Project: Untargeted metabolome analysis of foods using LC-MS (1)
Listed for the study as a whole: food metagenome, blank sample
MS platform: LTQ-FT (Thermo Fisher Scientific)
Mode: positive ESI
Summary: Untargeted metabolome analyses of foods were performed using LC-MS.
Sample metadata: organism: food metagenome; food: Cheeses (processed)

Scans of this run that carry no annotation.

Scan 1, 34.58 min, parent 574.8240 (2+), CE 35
| mass/charge | Rel. Int. |
| --- | --- |
| 231.015 | 2 |
| 355.236 | 2 |
| 454.317 | 4 |
| 459.997 | 13 |
| 495.610 | 9 |
| 500.687 | 8 |
| 509.529 | 100 |
| 547.488 | 5 |
| 557.261 | 2 |
| 564.420 | 18 |
| 565.780 | 13 |
| 566.431 | 7 |
| 585.385 | 7 |
| 755.542 | 2 |
| 789.619 | 3 |
| 883.509 | 6 |
| 918.555 | 6 |
| 919.542 | 2 |

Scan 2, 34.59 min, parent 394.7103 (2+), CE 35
| mass/charge | Rel. Int. |
| --- | --- |
| 132.022 | 5 |
| 133.095 | 3 |
| 243.077 | 5 |
| 244.065 | 2 |
| 261.153 | 8 |
| 262.146 | 3 |
| 329.710 | 4 |
| 372.249 | 15 |
| 372.921 | 3 |
| 377.229 | 7 |
| 386.293 | 74 |
| 528.400 | 11 |
| 529.384 | 24 |
| 530.458 | 4 |
| 640.408 | 3 |
| 657.662 | 35 |
| 658.433 | 100 |
| 659.508 | 16 |

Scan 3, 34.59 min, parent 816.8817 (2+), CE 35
| mass/charge | Rel. Int. |
| --- | --- |
| 223.019 | 68 |
| 274.949 | 100 |
| 533.479 | 68 |
| 546.278 | 12 |
| 549.472 | 63 |
| 637.705 | 19 |
| 700.221 | 47 |
| 702.343 | 31 |
| 781.246 | 18 |
| 783.251 | 52 |
| 798.657 | 30 |
| 799.857 | 39 |
| 902.586 | 87 |
| 1169.058 | 86 |
| 1178.110 | 19 |
| 1223.626 | 25 |

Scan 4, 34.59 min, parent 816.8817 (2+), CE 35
| mass/charge | Rel. Int. |
| --- | --- |
| 496.504 | 8 |
| 501.463 | 9 |
| 516.828 | 13 |
| 553.113 | 13 |
| 575.283 | 17 |
| 675.775 | 10 |
| 684.601 | 9 |
| 735.089 | 12 |
| 736.271 | 19 |
| 753.582 | 15 |
| 788.478 | 70 |
| 789.504 | 29 |
| 795.691 | 10 |
| 799.268 | 10 |
| 800.448 | 13 |
| 845.311 | 100 |
| 846.295 | 17 |
| 1173.050 | 10 |

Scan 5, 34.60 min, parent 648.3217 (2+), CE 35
| mass/charge | Rel. Int. |
| --- | --- |
| 468.399 | 8 |
| 527.352 | 5 |
| 566.648 | 9 |
| 605.409 | 100 |
| 606.425 | 21 |
| 631.015 | 31 |
| 639.641 | 49 |
| 673.422 | 9 |
| 691.440 | 82 |
| 692.480 | 23 |
| 828.509 | 8 |
| 849.482 | 15 |
| 920.567 | 17 |
| 921.588 | 5 |
| 1048.589 | 18 |
| 1049.618 | 10 |
| 1149.603 | 18 |
| 1150.791 | 7 |

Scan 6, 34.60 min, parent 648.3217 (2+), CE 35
| mass/charge | Rel. Int. |
| --- | --- |
| 575.618 | 9 |
| 605.402 | 100 |
| 606.444 | 31 |
| 630.974 | 20 |
| 631.612 | 8 |
| 639.484 | 31 |
| 640.127 | 34 |
| 673.570 | 8 |
| 691.398 | 88 |
| 692.408 | 24 |
| 828.545 | 12 |
| 849.484 | 14 |
| 850.539 | 9 |
| 920.560 | 13 |
| 1048.553 | 19 |
| 1049.532 | 10 |
| 1149.641 | 17 |
| 1150.732 | 10 |

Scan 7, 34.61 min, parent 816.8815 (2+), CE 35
| mass/charge | Rel. Int. |
| --- | --- |
| 356.381 | 33 |
| 358.297 | 36 |
| 525.451 | 36 |
| 549.326 | 29 |
| 658.672 | 70 |
| 667.790 | 38 |
| 704.506 | 36 |
| 718.465 | 31 |
| 742.552 | 42 |
| 771.280 | 32 |
| 779.417 | 86 |
| 798.679 | 58 |
| 799.599 | 100 |
| 804.931 | 97 |
| 1037.276 | 57 |
| 1093.807 | 93 |
| 1182.272 | 56 |
| 1371.076 | 65 |

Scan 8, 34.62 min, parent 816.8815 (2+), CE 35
| mass/charge | Rel. Int. |
| --- | --- |
| 699.273 | 13 |
| 788.483 | 100 |
| 799.557 | 5 |
| 845.294 | 86 |

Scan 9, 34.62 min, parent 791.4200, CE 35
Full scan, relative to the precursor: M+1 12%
| mass/charge | Rel. Int. |
| --- | --- |
| 513.409 | 6 |
| 528.372 | 8 |
| 529.433 | 18 |
| 530.400 | 21 |
| 531.440 | 6 |
| 642.404 | 8 |
| 643.454 | 6 |
| 657.892 | 6 |
| 658.599 | 13 |
| 659.495 | 35 |
| 660.456 | 30 |
| 661.525 | 7 |
| 676.443 | 18 |
| 677.494 | 59 |
| 678.408 | 31 |
| 772.674 | 21 |
| 773.493 | 100 |
| 774.557 | 60 |

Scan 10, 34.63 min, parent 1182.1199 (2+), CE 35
| mass/charge | Rel. Int. |
| --- | --- |
| 804.587 | 7 |
| 1085.410 | 9 |
| 1905.296 | 37 |
| 1919.168 | 20 |
| 1931.821 | 8 |
| 1937.762 | 23 |
| 1943.806 | 54 |
| 1946.602 | 13 |
| 1947.392 | 10 |
| 1948.753 | 44 |
| 1949.780 | 39 |
| 1966.295 | 9 |
| 1970.917 | 73 |
| 1971.718 | 100 |
| 1974.265 | 19 |
| 1975.950 | 12 |
| 1989.530 | 60 |
| 1998.911 | 11 |

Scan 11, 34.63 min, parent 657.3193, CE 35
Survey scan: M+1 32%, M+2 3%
| mass/charge | Rel. Int. |
| --- | --- |
| 269.110 | 2 |
| 286.268 | 3 |
| 371.274 | 4 |
| 381.383 | 2 |
| 382.382 | 3 |
| 398.780 | 3 |
| 399.429 | 7 |
| 483.366 | 4 |
| 500.391 | 14 |
| 510.398 | 2 |
| 511.364 | 14 |
| 528.387 | 100 |
| 612.387 | 4 |
| 613.408 | 3 |
| 629.469 | 64 |
| 639.399 | 12 |
| 640.435 | 24 |

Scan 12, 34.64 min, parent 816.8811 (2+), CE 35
| mass/charge | Rel. Int. |
| --- | --- |
| 688.467 | 3 |
| 699.166 | 23 |
| 704.132 | 2 |
| 770.078 | 4 |
| 788.597 | 100 |
| 799.360 | 4 |
| 845.306 | 98 |
| 867.528 | 2 |

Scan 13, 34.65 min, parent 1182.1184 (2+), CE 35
| mass/charge | Rel. Int. |
| --- | --- |
| 1841.967 | 21 |
| 1869.231 | 40 |
| 1899.148 | 31 |
| 1905.552 | 64 |
| 1929.077 | 34 |
| 1944.013 | 26 |
| 1944.763 | 25 |
| 1953.069 | 56 |
| 1964.251 | 25 |
| 1968.020 | 100 |
| 1970.285 | 32 |
| 1978.257 | 16 |
| 1984.803 | 26 |
| 1986.573 | 66 |
| 1990.179 | 29 |
| 1991.197 | 24 |
| 1994.869 | 19 |
| 1996.967 | 35 |

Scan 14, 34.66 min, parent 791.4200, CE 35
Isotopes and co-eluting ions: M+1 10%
| mass/charge | Rel. Int. |
| --- | --- |
| 512.248 | 8 |
| 513.395 | 11 |
| 528.601 | 6 |
| 529.464 | 15 |
| 530.396 | 22 |
| 531.367 | 9 |
| 631.395 | 6 |
| 642.604 | 11 |
| 658.379 | 10 |
| 659.486 | 39 |
| 660.457 | 30 |
| 661.512 | 12 |
| 676.648 | 32 |
| 677.558 | 70 |
| 678.585 | 48 |
| 772.751 | 15 |
| 773.551 | 100 |
| 774.496 | 78 |

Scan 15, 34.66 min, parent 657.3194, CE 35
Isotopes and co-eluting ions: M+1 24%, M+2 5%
| mass/charge | Rel. Int. |
| --- | --- |
| 269.203 | 3 |
| 286.348 | 3 |
| 371.270 | 3 |
| 382.434 | 2 |
| 399.306 | 11 |
| 500.378 | 11 |
| 510.488 | 4 |
| 511.389 | 12 |
| 528.331 | 100 |
| 612.512 | 4 |
| 613.581 | 2 |
| 622.543 | 2 |
| 629.388 | 71 |
| 639.369 | 15 |
| 640.375 | 26 |

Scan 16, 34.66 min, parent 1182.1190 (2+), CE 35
| mass/charge | Rel. Int. |
| --- | --- |
| 1890.099 | 16 |
| 1892.017 | 6 |
| 1899.023 | 7 |
| 1941.855 | 52 |
| 1944.714 | 8 |
| 1947.097 | 13 |
| 1951.400 | 17 |
| 1956.236 | 9 |
| 1959.338 | 7 |
| 1962.318 | 18 |
| 1966.432 | 7 |
| 1967.340 | 16 |
| 1968.938 | 15 |
| 1975.695 | 8 |
| 1976.492 | 9 |
| 1986.887 | 12 |
| 1991.054 | 100 |
| 1996.105 | 12 |

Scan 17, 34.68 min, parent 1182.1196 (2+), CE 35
| mass/charge | Rel. Int. |
| --- | --- |
| 1834.235 | 7 |
| 1870.946 | 3 |
| 1901.982 | 39 |
| 1904.841 | 74 |
| 1921.242 | 15 |
| 1931.644 | 7 |
| 1937.475 | 8 |
| 1942.598 | 3 |
| 1946.883 | 9 |
| 1970.707 | 6 |
| 1972.438 | 19 |
| 1979.034 | 17 |
| 1984.970 | 3 |
| 1986.516 | 3 |
| 1995.754 | 9 |
| 1997.199 | 3 |
| 1998.232 | 100 |
| 1999.800 | 3 |

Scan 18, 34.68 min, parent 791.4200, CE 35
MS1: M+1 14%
| mass/charge | Rel. Int. |
| --- | --- |
| 512.403 | 10 |
| 513.396 | 11 |
| 528.408 | 7 |
| 529.412 | 21 |
| 530.369 | 17 |
| 531.489 | 9 |
| 642.444 | 9 |
| 643.504 | 6 |
| 658.506 | 17 |
| 659.428 | 29 |
| 660.505 | 29 |
| 661.498 | 12 |
| 676.716 | 21 |
| 677.523 | 73 |
| 678.465 | 52 |
| 772.504 | 21 |
| 773.504 | 100 |
| 774.578 | 97 |

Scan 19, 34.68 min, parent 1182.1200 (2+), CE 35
| mass/charge | Rel. Int. |
| --- | --- |
| 1828.742 | 4 |
| 1915.187 | 4 |
| 1952.392 | 84 |
| 1955.959 | 3 |
| 1964.371 | 8 |
| 1990.240 | 4 |
| 1996.290 | 4 |
| 1998.798 | 100 |

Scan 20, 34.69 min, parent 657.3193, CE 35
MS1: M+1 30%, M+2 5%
| mass/charge | Rel. Int. |
| --- | --- |
| 269.133 | 2 |
| 286.178 | 4 |
| 371.325 | 3 |
| 399.389 | 10 |
| 500.398 | 13 |
| 510.483 | 3 |
| 511.375 | 11 |
| 528.399 | 100 |
| 612.415 | 4 |
| 613.538 | 2 |
| 629.410 | 80 |
| 639.455 | 16 |
| 640.499 | 24 |

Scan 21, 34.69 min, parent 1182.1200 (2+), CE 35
| mass/charge | Rel. Int. |
| --- | --- |
| 1734.040 | 6 |
| 1752.333 | 7 |
| 1877.898 | 10 |
| 1884.402 | 45 |
| 1921.117 | 10 |
| 1939.354 | 65 |
| 1959.950 | 17 |
| 1961.292 | 48 |
| 1963.659 | 8 |
| 1968.990 | 13 |
| 1974.734 | 30 |
| 1976.524 | 80 |
| 1982.082 | 64 |
| 1985.082 | 25 |
| 1988.460 | 100 |
| 1991.497 | 7 |
| 1995.907 | 26 |
| 1996.654 | 6 |

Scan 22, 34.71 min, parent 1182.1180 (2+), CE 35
| mass/charge | Rel. Int. |
| --- | --- |
| 1821.199 | 11 |
| 1826.385 | 5 |
| 1838.227 | 7 |
| 1913.045 | 18 |
| 1930.798 | 5 |
| 1936.976 | 7 |
| 1945.594 | 56 |
| 1947.839 | 23 |
| 1954.177 | 34 |
| 1976.215 | 19 |
| 1982.857 | 100 |
| 1984.881 | 8 |
| 1986.365 | 30 |
| 1990.957 | 8 |
| 1993.059 | 69 |
| 1994.936 | 45 |
| 1995.703 | 6 |
| 1998.661 | 6 |

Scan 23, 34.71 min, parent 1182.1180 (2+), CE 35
| mass/charge | Rel. Int. |
| --- | --- |
| 1821.602 | 11 |
| 1843.471 | 24 |
| 1854.772 | 12 |
| 1872.114 | 5 |
| 1894.257 | 4 |
| 1902.810 | 36 |
| 1909.456 | 4 |
| 1929.865 | 23 |
| 1941.880 | 8 |
| 1948.021 | 14 |
| 1950.500 | 7 |
| 1951.442 | 19 |
| 1956.122 | 4 |
| 1958.424 | 13 |
| 1977.207 | 4 |
| 1978.540 | 19 |
| 1995.118 | 10 |
| 1999.736 | 100 |

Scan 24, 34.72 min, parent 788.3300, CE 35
| mass/charge | Rel. Int. |
| --- | --- |
| 269.162 | 2 |
| 371.303 | 2 |
| 399.412 | 5 |
| 483.365 | 3 |
| 500.395 | 7 |
| 511.438 | 15 |
| 528.383 | 35 |
| 546.490 | 2 |
| 629.442 | 10 |
| 640.469 | 12 |
| 657.458 | 42 |
| 658.482 | 15 |
| 675.454 | 83 |
| 753.544 | 3 |
| 770.693 | 19 |
| 771.595 | 100 |

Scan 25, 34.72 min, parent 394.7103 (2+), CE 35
| mass/charge | Rel. Int. |
| --- | --- |
| 132.071 | 4 |
| 243.150 | 4 |
| 244.251 | 3 |
| 261.129 | 5 |
| 262.065 | 4 |
| 330.429 | 5 |
| 373.006 | 18 |
| 377.743 | 7 |
| 386.845 | 84 |
| 388.046 | 3 |
| 528.477 | 7 |
| 529.427 | 13 |
| 530.393 | 22 |
| 531.482 | 6 |
| 657.417 | 8 |
| 658.390 | 37 |
| 659.464 | 100 |
| 660.424 | 41 |

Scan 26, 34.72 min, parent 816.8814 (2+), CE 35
| mass/charge | Rel. Int. |
| --- | --- |
| 606.045 | 7 |
| 639.765 | 6 |
| 699.324 | 15 |
| 700.179 | 6 |
| 722.074 | 7 |
| 731.069 | 5 |
| 757.253 | 9 |
| 788.555 | 100 |
| 789.580 | 81 |
| 799.347 | 10 |
| 800.673 | 10 |
| 807.964 | 5 |
| 808.955 | 5 |
| 845.340 | 89 |
| 846.293 | 82 |
| 928.630 | 6 |
| 940.418 | 16 |
| 968.062 | 5 |

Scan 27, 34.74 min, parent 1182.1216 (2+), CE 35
| mass/charge | Rel. Int. |
| --- | --- |
| 1762.684 | 22 |
| 1834.456 | 22 |
| 1887.655 | 4 |
| 1892.444 | 4 |
| 1895.899 | 9 |
| 1896.773 | 9 |
| 1916.106 | 8 |
| 1920.687 | 11 |
| 1921.799 | 5 |
| 1937.266 | 9 |
| 1948.611 | 10 |
| 1949.776 | 7 |
| 1950.740 | 100 |
| 1960.838 | 57 |
| 1969.649 | 5 |
| 1991.007 | 15 |
| 1995.554 | 5 |
| 1997.444 | 8 |

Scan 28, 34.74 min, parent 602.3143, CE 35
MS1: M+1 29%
| mass/charge | Rel. Int. |
| --- | --- |
| 228.026 | 6 |
| 340.026 | 6 |
| 357.180 | 33 |
| 375.255 | 16 |
| 453.550 | 4 |
| 454.365 | 7 |
| 471.199 | 40 |
| 472.194 | 12 |
| 539.290 | 5 |
| 540.286 | 9 |
| 550.212 | 14 |
| 552.206 | 3 |
| 556.332 | 4 |
| 557.394 | 10 |
| 567.237 | 29 |
| 568.236 | 27 |
| 584.379 | 50 |
| 585.327 | 100 |

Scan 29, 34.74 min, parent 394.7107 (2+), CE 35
| mass/charge | Rel. Int. |
| --- | --- |
| 131.977 | 5 |
| 243.198 | 3 |
| 244.097 | 3 |
| 261.145 | 4 |
| 263.002 | 2 |
| 286.233 | 3 |
| 330.080 | 3 |
| 372.157 | 3 |
| 372.884 | 14 |
| 377.812 | 8 |
| 386.826 | 74 |
| 528.383 | 5 |
| 529.470 | 8 |
| 530.487 | 15 |
| 657.636 | 12 |
| 658.555 | 43 |
| 659.474 | 100 |
| 660.444 | 26 |

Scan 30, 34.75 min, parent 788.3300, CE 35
| mass/charge | Rel. Int. |
| --- | --- |
| 269.293 | 3 |
| 286.147 | 2 |
| 382.297 | 4 |
| 399.275 | 5 |
| 500.500 | 7 |
| 510.735 | 2 |
| 511.463 | 15 |
| 528.357 | 43 |
| 546.426 | 3 |
| 612.454 | 2 |
| 629.539 | 10 |
| 640.425 | 14 |
| 657.414 | 53 |
| 658.397 | 25 |
| 675.443 | 100 |
| 753.484 | 2 |
| 771.040 | 50 |
| 771.674 | 96 |
